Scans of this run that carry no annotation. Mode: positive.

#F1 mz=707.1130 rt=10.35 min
peak_mz	Int.
133.0774	2
177.1057	2
313.1857	1
351.2034	1
380.2198	2
380.7358	2
389.2360	2
409.2443	2
410.2403	2
429.2646	2
438.2700	2
439.2602	2
439.7657	2
447.2709	2
505.3085	2
555.8441	1
563.3396	2
707.1123	100

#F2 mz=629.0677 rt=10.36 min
peak_mz	Int.
117.0862	3
158.9588	2
313.1821	3
372.2274	2
380.2313	2
389.2334	3
409.2485	4
409.7480	2
438.2645	2
447.2739	5
467.2939	2
467.7905	4
496.3103	2
505.3098	2
563.3516	3
621.3898	2
622.3953	2
629.0664	100

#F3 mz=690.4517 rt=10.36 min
peak_mz	Int.
99.0760	100
175.1251	53
233.1680	52
359.2037	50
380.2307	58
405.2271	60
409.2470	55
417.2437	50
431.2640	59
447.2765	83
463.2652	63
505.3066	87
533.3225	55
563.3467	76
621.3922	55
643.7382	63
679.4349	61
688.1764	71

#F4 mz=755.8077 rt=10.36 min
peak_mz	Int.
173.0920	4
206.1361	4
315.1830	4
381.2209	4
388.2268	5
431.2459	4
446.2576	8
475.7857	4
678.0926	4
692.4431	4
692.7691	4
706.7749	8
707.1109	9
707.4542	14
711.4491	5
711.9388	9
751.1096	4
755.8074	100

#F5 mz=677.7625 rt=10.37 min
peak_mz	Int.
108.0822	4
115.0708	6
117.0852	7
179.1117	4
186.1134	3
366.2183	3
409.2515	4
420.2382	3
438.2697	6
447.2707	7
467.2948	4
496.3073	3
505.3087	4
521.3008	3
674.8969	5
675.1417	3
676.0287	5
677.7627	100

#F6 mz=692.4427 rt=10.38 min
peak_mz	Int.
190.8962	2
249.1578	1
351.2151	1
380.2316	2
409.7444	1
417.2425	1
424.2484	2
446.2697	2
447.2777	1
475.2892	2
475.7885	2
504.3075	2
505.3163	2
521.3063	2
533.3319	3
562.3527	2
679.4323	2
692.4437	100

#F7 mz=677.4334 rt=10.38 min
peak_mz	Int.
115.0710	3
166.1244	4
201.1226	3
361.2069	3
389.2325	3
395.2365	3
395.7281	3
438.2737	3
447.2788	3
448.2868	3
453.7816	4
505.3138	3
554.3555	3
629.0690	6
629.4063	5
651.4101	2
675.4106	4
677.4321	100

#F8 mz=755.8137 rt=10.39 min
peak_mz	Int.
157.1148	6
375.2285	5
395.2397	4
405.2275	5
446.2601	5
461.2751	7
475.3303	4
489.3093	4
491.2925	6
507.3167	4
540.3374	5
599.3726	5
652.4318	5
707.1134	9
707.4435	4
711.4298	7
723.4615	10
755.8145	100

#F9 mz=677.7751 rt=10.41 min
peak_mz	Int.
313.1877	2
337.6890	2
380.2420	2
389.2353	3
395.2433	2
431.2715	2
438.2718	2
453.2884	2
467.2926	3
477.2951	2
482.8006	2
505.3206	2
593.3706	2
621.3985	2
629.0756	2
651.4186	2
656.4260	2
677.7739	100

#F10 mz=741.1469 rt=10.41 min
peak_mz	Int.
172.1055	4
175.1309	3
368.9449	3
395.2432	6
403.7512	3
410.2547	4
424.7651	4
431.2589	5
446.2682	4
453.2791	4
475.2826	4
563.3596	4
677.7794	4
692.1143	5
692.4465	4
692.7824	8
693.1157	4
741.1472	100

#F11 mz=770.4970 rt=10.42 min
peak_mz	Int.
345.2108	4
364.2235	5
368.2312	5
375.2587	4
388.2447	4
389.2371	5
403.2389	7
409.2663	5
431.2713	6
447.2701	7
526.3112	4
534.3352	6
576.8776	5
622.3936	4
692.4521	6
722.4687	4
727.1525	7
770.4983	100

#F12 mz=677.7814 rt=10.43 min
peak_mz	Int.
175.1325	2
197.1120	2
342.2113	2
361.2146	1
380.2307	3
409.2606	2
419.2530	2
424.2668	3
447.2893	2
453.2869	2
482.8055	2
505.3220	2
593.3741	2
621.4072	3
629.0671	2
651.4223	2
675.4404	1
677.7830	100

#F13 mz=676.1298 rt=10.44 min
peak_mz	Int.
233.1709	71
285.1658	41
313.1968	51
361.2140	43
371.2323	54
389.2442	49
402.2554	51
409.2526	42
424.2636	87
438.2854	41
447.2878	60
453.2822	48
482.3061	100
496.3191	61
505.3297	61
511.8261	41
540.3442	42
629.0809	42

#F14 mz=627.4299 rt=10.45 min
peak_mz	Int.
157.1217	37
184.8883	38
186.1256	49
255.1617	38
380.7402	47
389.2484	54
438.7749	72
447.2888	57
467.3030	100
467.8061	39
496.3354	46
505.3303	77
554.3738	44
563.3661	70
621.4093	70
622.4238	39
624.3767	45
625.3749	46

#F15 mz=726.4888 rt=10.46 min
peak_mz	Int.
117.0918	8
175.1332	3
191.1273	3
409.2591	4
410.7534	3
439.2719	3
446.2831	4
460.8100	3
489.3072	3
497.3315	3
504.3201	3
511.3380	3
553.3843	3
677.4563	5
677.7883	6
678.1237	5
709.4677	3
726.4894	100

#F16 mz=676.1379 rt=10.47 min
peak_mz	Int.
175.1372	56
233.1771	57
366.2294	54
380.2472	53
389.2498	71
395.7516	70
419.2575	54
438.2874	76
439.2840	85
447.2927	62
453.8039	56
482.3131	80
505.3381	100
535.3554	86
540.3491	56
607.4103	81
621.4201	62
628.7568	59

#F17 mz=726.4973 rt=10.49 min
peak_mz	Int.
313.2032	2
371.2461	2
382.2451	2
402.7629	2
417.2606	2
438.2865	2
438.7909	2
439.2775	3
453.3019	2
468.8116	2
505.3455	2
563.3922	3
637.4223	3
677.7960	3
678.4577	3
681.4472	2
689.4509	2
726.4966	100

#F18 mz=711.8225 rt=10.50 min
peak_mz	Int.
115.0760	6
235.1669	5
317.2006	5
366.2330	4
380.2480	4
389.2475	4
405.2572	4
409.7761	4
424.2704	4
431.2905	6
447.2936	5
460.3011	6
474.1734	3
663.1287	9
663.4506	8
667.4497	4
706.1289	4
711.8223	100

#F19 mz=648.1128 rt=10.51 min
peak_mz	Int.
108.0923	3
175.1366	4
313.1989	4
315.1963	4
371.2406	4
389.2552	6
409.7695	7
433.2711	3
438.2893	3
447.2946	12
448.2967	3
467.3130	5
467.8201	4
496.8237	4
525.3486	4
621.4236	4
645.4174	4
648.1112	100

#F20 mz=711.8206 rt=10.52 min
peak_mz	Int.
97.0694	3
117.0934	5
237.1682	4
321.1963	5
342.7265	3
351.2275	4
402.2622	3
409.2722	4
438.2813	3
446.2840	4
447.3025	4
533.3632	4
563.3763	4
651.4312	4
663.1168	3
663.4580	3
710.2367	4
711.8243	100

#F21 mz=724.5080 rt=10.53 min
peak_mz	Int.
117.0963	56
244.1695	80
389.2589	61
409.7677	58
410.2594	55
439.7834	76
447.2967	85
449.2734	61
475.3149	55
496.8354	57
507.3131	86
521.3306	58
526.3533	69
526.8469	55
677.4628	91
677.8018	83
721.1480	67
721.4847	100

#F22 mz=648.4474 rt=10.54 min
peak_mz	Int.
117.0916	4
186.1242	3
342.2239	2
351.2317	4
380.2551	3
389.2576	3
409.2699	3
409.7834	3
438.2903	4
447.2983	3
467.3099	3
496.3380	2
563.3799	3
583.3965	3
621.4264	5
645.4365	3
645.6825	3
648.4468	100

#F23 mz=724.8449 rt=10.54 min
peak_mz	Int.
177.1117	64
179.1177	44
235.1579	46
244.1657	47
314.1906	58
350.2121	47
389.2520	100
409.2696	49
410.2577	46
431.2752	57
438.2931	56
505.3406	58
550.3765	51
555.3729	43
613.4111	56
621.4337	61
623.4028	42
721.8231	44

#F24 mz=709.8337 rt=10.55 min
peak_mz	Int.
233.1760	51
322.2058	52
409.2743	47
438.8022	77
460.3066	62
463.3025	43
496.3253	50
503.3298	51
504.3265	47
511.3330	50
518.3462	50
563.3690	49
607.4031	54
662.7888	100
663.1153	80
663.4582	83
663.7786	58
695.4714	48

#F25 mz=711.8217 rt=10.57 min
peak_mz	Int.
117.0920	2
175.1357	2
373.2428	2
389.2527	2
405.2528	2
409.2707	2
417.2672	2
433.2798	2
438.2971	2
438.7850	2
447.2970	2
505.3366	3
533.3522	2
563.3755	1
663.1241	2
679.4751	2
709.9917	2
711.8220	100

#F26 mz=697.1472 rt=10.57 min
peak_mz	Int.
115.0781	4
221.0054	4
233.1816	3
313.1928	3
328.2173	3
337.2155	3
351.2335	3
389.2515	4
409.7711	3
424.2790	3
424.7831	3
447.3032	5
467.3106	5
511.8478	3
512.3306	3
648.1081	4
648.4510	3
697.1467	100

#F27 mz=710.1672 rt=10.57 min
peak_mz	Int.
157.1103	52
215.1533	39
233.1780	41
313.1974	52
389.2534	42
409.2727	43
438.2928	43
447.2888	71
475.3151	60
482.3185	50
504.3310	41
505.3422	51
521.3344	39
579.3757	45
621.4246	43
662.7916	65
663.1195	100
663.4572	40

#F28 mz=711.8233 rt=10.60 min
peak_mz	Int.
371.2434	2
380.2484	2
389.2512	2
409.2692	2
417.2616	2
417.7750	2
431.2838	2
446.2923	2
447.2987	2
477.3093	2
496.8354	3
505.3371	3
591.3879	2
621.4254	2
679.4691	2
695.4763	2
696.4658	2
711.8228	100

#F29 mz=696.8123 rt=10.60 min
peak_mz	Int.
117.0937	3
186.1262	3
190.9073	2
255.1619	2
331.2126	2
351.2278	2
389.2554	2
419.2704	2
424.2798	3
424.7799	2
438.7961	2
445.2879	2
473.3133	2
593.3818	2
648.4465	2
648.7924	3
649.1142	2
696.8124	100

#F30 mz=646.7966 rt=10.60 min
peak_mz	Int.
117.0936	44
186.1258	32
380.2488	56
381.2396	27
389.2545	63
409.2705	58
429.2896	38
438.2911	52
447.2992	100
467.3134	70
496.3385	27
496.8386	45
505.3414	89
554.3732	37
554.8807	30
563.3822	33
583.3958	40
621.4166	53

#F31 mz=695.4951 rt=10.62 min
peak_mz	Int.
101.1024	52
190.9030	89
366.7369	78
380.7506	61
389.2593	59
409.7746	69
438.2965	57
438.7963	54
447.3046	55
453.2950	57
467.3091	73
477.3105	57
482.3163	63
496.3340	78
569.3887	58
648.1093	100
648.7916	52
693.2165	73

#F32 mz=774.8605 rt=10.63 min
peak_mz	Int.
144.0813	8
150.0965	12
244.1678	7
374.2428	7
390.1414	6
402.2551	9
446.2776	9
570.3883	7
648.4573	7
679.4735	6
696.8110	9
697.1443	10
711.8124	9
726.4892	9
745.4811	7
755.5127	6
771.1054	7
774.8654	100

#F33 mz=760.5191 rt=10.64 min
peak_mz	Int.
108.0852	4
165.0986	6
179.1164	4
344.7212	5
373.2321	5
374.2236	4
431.2975	4
461.2923	4
467.3234	5
475.8036	4
504.8404	4
555.8631	4
641.8677	4
648.1030	4
712.1528	4
712.4821	5
758.8538	4
760.5229	100

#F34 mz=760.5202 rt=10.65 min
peak_mz	Int.
99.0836	4
186.1246	3
333.1925	3
388.2449	3
410.7647	2
438.7956	3
439.7918	2
446.3038	3
467.8150	3
498.3266	3
505.3630	3
519.3376	3
609.3840	3
671.4612	2
711.8326	8
712.1516	4
712.4869	4
760.5189	100

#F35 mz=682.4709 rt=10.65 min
peak_mz	Int.
117.0956	4
157.1221	3
179.1172	4
375.2381	3
380.2527	4
431.2887	3
433.2815	4
447.2982	3
448.2995	3
460.3100	4
460.8124	4
489.3213	3
505.3353	3
662.8028	3
665.4622	3
679.4631	4
680.4581	3
682.4709	100

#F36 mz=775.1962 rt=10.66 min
peak_mz	Int.
158.9724	8
175.1379	6
265.1506	7
291.2229	8
353.6551	7
365.2368	6
395.7369	9
421.2436	6
425.7708	8
431.2703	7
438.2922	9
483.3091	8
664.4348	6
696.8138	9
697.1457	10
716.0435	6
737.5145	10
775.1965	100

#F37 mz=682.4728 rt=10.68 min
peak_mz	Int.
117.0928	4
266.1772	2
291.2232	3
299.1957	2
317.1971	3
389.2566	4
409.2787	3
431.2841	4
447.2981	2
448.3087	2
460.3062	2
461.3042	2
467.3127	3
491.3204	3
505.3422	3
547.8728	4
621.4273	4
682.4729	100

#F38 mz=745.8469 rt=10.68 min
peak_mz	Int.
175.1337	5
389.2526	4
395.7571	4
409.2705	4
424.2687	4
447.2928	4
475.3080	6
497.3266	4
497.8391	4
527.3482	4
564.3857	4
696.8032	6
697.1414	8
697.4905	8
704.4838	6
726.4979	6
743.7619	4
745.8472	100

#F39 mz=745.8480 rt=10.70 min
peak_mz	Int.
117.0922	4
179.1168	4
366.2376	3
371.2463	3
381.2429	4
389.2554	4
395.2599	3
409.7717	4
449.2899	3
497.3200	5
507.3170	3
526.3434	4
667.8002	3
681.4596	3
697.1572	3
697.4902	4
740.5892	3
745.8472	100

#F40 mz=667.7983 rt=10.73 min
peak_mz	Int.
117.0941	3
158.9663	3
379.2408	3
380.2533	7
381.2644	3
389.2579	4
409.2721	7
409.7651	2
438.2914	3
438.7880	3
439.2946	2
447.3055	3
448.3038	2
554.3846	3
563.3899	4
621.4293	4
622.4288	2
667.7975	100

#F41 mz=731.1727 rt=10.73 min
peak_mz	Int.
101.0827	3
115.0744	3
117.0925	3
344.2214	3
371.2393	3
395.2669	2
447.3085	6
453.2988	3
463.2929	3
504.3337	2
505.3464	2
667.8024	3
682.1383	4
682.4754	8
682.8098	6
683.4869	2
683.8026	4
731.1755	100

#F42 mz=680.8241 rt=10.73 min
peak_mz	Int.
373.2487	52
375.2383	60
380.2533	70
409.2729	50
431.2839	54
433.2901	63
438.2904	95
447.2957	59
460.3068	100
467.3228	57
489.3301	58
518.8543	48
525.8555	48
547.3632	64
621.4301	55
665.4467	52
676.9681	48
677.4612	60

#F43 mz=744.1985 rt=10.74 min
peak_mz	Int.
115.0784	58
117.0941	100
186.1339	65
208.1396	62
352.2173	54
381.2458	78
381.7323	62
410.2671	66
431.2852	62
439.2761	79
468.3038	56
468.8205	50
496.3358	54
576.3986	53
584.8874	65
613.4204	71
682.4634	50
697.1517	60

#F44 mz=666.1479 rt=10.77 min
peak_mz	Int.
117.0922	51
157.1291	35
186.1305	34
351.2265	64
371.2442	43
389.2574	100
409.2752	52
409.7820	36
438.2935	92
447.3042	80
448.3046	35
467.3141	84
467.8111	68
496.8438	35
561.3598	35
563.3801	50
621.4193	79
663.1277	47

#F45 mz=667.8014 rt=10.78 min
peak_mz	Int.
371.2510	2
380.2510	3
389.2591	4
409.2744	4
409.7730	3
438.2972	2
438.7948	2
447.2984	3
448.3087	2
467.3193	2
496.3409	3
505.3378	3
563.3841	3
564.3868	2
583.4009	2
621.4303	2
641.4224	2
667.8010	100

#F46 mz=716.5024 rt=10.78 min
peak_mz	Int.
186.1318	5
366.2396	6
371.2440	3
419.2681	3
424.2814	4
438.2966	4
447.2955	4
453.2926	3
460.3087	3
467.8131	4
540.3615	3
668.7960	4
671.4517	3
678.3732	3
679.4620	4
709.4915	3
713.8267	4
716.5008	100

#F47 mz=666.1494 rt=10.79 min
peak_mz	Int.
117.0943	44
186.1247	47
313.2053	43
332.2196	45
351.2299	51
351.7266	41
380.2527	95
409.2721	38
429.2870	59
438.2924	100
438.7991	48
447.3014	60
448.3050	56
467.3192	82
505.3465	46
525.3582	48
555.3795	39
563.3903	46

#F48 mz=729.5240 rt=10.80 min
peak_mz	Int.
158.9669	51
321.7125	57
330.2054	49
389.2560	85
409.2755	66
417.2728	100
419.2784	48
433.2881	49
446.7871	50
447.3016	70
489.3296	55
496.8412	65
562.3809	52
621.4319	49
637.4160	51
682.1382	85
682.4755	66
682.8123	50

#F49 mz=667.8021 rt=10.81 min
peak_mz	Int.
117.0935	2
157.1072	2
313.2086	2
380.2542	3
389.2616	4
400.2752	2
409.2743	3
409.7756	2
438.2985	2
447.2979	2
467.3186	2
467.8191	2
496.3394	2
496.8395	1
505.3491	3
525.3569	2
621.4335	2
667.8016	100

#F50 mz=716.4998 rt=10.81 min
peak_mz	Int.
117.0965	5
172.1142	3
244.1696	3
273.1882	3
366.7397	3
389.2693	5
409.2733	3
430.3041	3
447.3003	4
453.2972	3
460.3127	3
482.3241	4
505.3542	3
540.3581	4
667.4673	5
667.8027	7
668.1349	6
716.4995	100

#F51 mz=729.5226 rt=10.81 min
peak_mz	Int.
226.9533	59
233.1786	56
387.2412	67
388.2497	60
417.7686	55
438.2976	62
447.3012	65
463.3052	80
496.3463	64
521.3436	64
533.8595	62
562.3726	60
591.3829	59
679.4775	63
682.1459	97
682.4808	100
682.8133	80
683.1400	72

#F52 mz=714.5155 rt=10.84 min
peak_mz	Int.
157.1091	65
237.1659	66
389.2579	57
409.2748	74
438.2974	58
447.3094	53
453.3045	54
453.8042	55
467.3229	80
490.8309	61
496.3431	71
505.3390	64
511.8450	61
667.4640	81
667.7960	100
668.1411	84
668.4661	89
668.8029	64

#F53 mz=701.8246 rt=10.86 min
peak_mz	Int.
172.7893	5
186.1257	9
201.1084	7
226.9573	4
233.2392	4
250.9131	5
313.2263	5
359.2478	4
402.2846	4
447.3075	5
489.3252	10
491.3217	7
496.8719	5
583.4067	7
662.9553	4
682.2112	4
699.9710	5
701.8260	100

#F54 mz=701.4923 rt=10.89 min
peak_mz	Int.
108.0874	3
158.9682	6
294.9405	4
313.2026	4
344.2163	4
373.2322	4
409.2743	3
431.7882	4
438.2856	4
447.2993	4
467.3181	4
496.8398	4
505.3399	5
518.3484	6
576.4100	4
583.4186	3
699.7275	3
701.4907	100

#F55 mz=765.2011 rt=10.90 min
peak_mz	Int.
129.0931	5
317.1971	8
352.2204	5
402.2608	7
419.2660	6
475.2942	8
495.2826	7
496.3597	6
511.3654	6
511.8442	10
716.1788	8
716.4971	7
716.8197	8
717.1785	5
717.5082	6
731.2267	6
760.1546	5
765.1988	100

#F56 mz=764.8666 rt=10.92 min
peak_mz	Int.
238.8160	5
253.1759	5
409.2763	5
438.3083	5
439.2757	6
439.3452	5
446.2854	5
497.3400	6
545.3716	6
562.3895	5
579.3869	6
584.3922	7
628.4258	5
667.7906	5
701.4921	7
716.1689	7
759.9238	5
764.8653	100

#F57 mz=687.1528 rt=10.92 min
peak_mz	Int.
90.9787	4
315.1995	6
351.7241	5
409.2844	5
409.7672	4
438.7939	5
446.2896	8
447.3036	5
505.3394	6
525.3640	4
563.3864	4
657.4486	4
667.4500	4
667.8039	5
679.4749	7
680.4721	6
685.4579	6
687.1461	100

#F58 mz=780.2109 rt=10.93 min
peak_mz	Int.
151.0906	6
175.1413	5
186.1348	5
244.1542	5
352.2238	5
354.9977	5
438.8037	5
577.3941	5
577.8961	5
667.4774	5
716.7996	5
731.8499	11
735.8512	5
742.2500	6
777.2901	6
778.1827	7
778.4544	5
780.2076	100

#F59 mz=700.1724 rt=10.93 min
peak_mz	Int.
158.9652	66
317.1968	82
375.2364	96
380.2498	80
402.2678	68
409.2633	97
431.7804	62
433.2891	79
438.2992	100
467.3145	88
489.8327	76
496.3362	78
576.3969	59
665.4564	99
679.4770	84
696.7117	61
697.2293	66
697.4794	100

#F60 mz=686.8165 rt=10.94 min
peak_mz	Int.
255.1690	4
380.7492	7
389.2605	4
438.2950	5
447.3039	6
464.6587	4
466.7738	4
467.3184	6
467.8184	5
496.3576	5
505.3422	5
525.3730	5
554.3752	4
563.3788	4
621.4377	5
667.8160	6
668.1318	4
686.8127	100

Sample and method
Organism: Mus musculus
Instrument: maXis
Time: d0 pre treatment
Treatment: drinking water only (control)
Method: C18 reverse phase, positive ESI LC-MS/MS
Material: feces
Treatment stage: Pre-treatment
Keywords: Metabolomics
Accession: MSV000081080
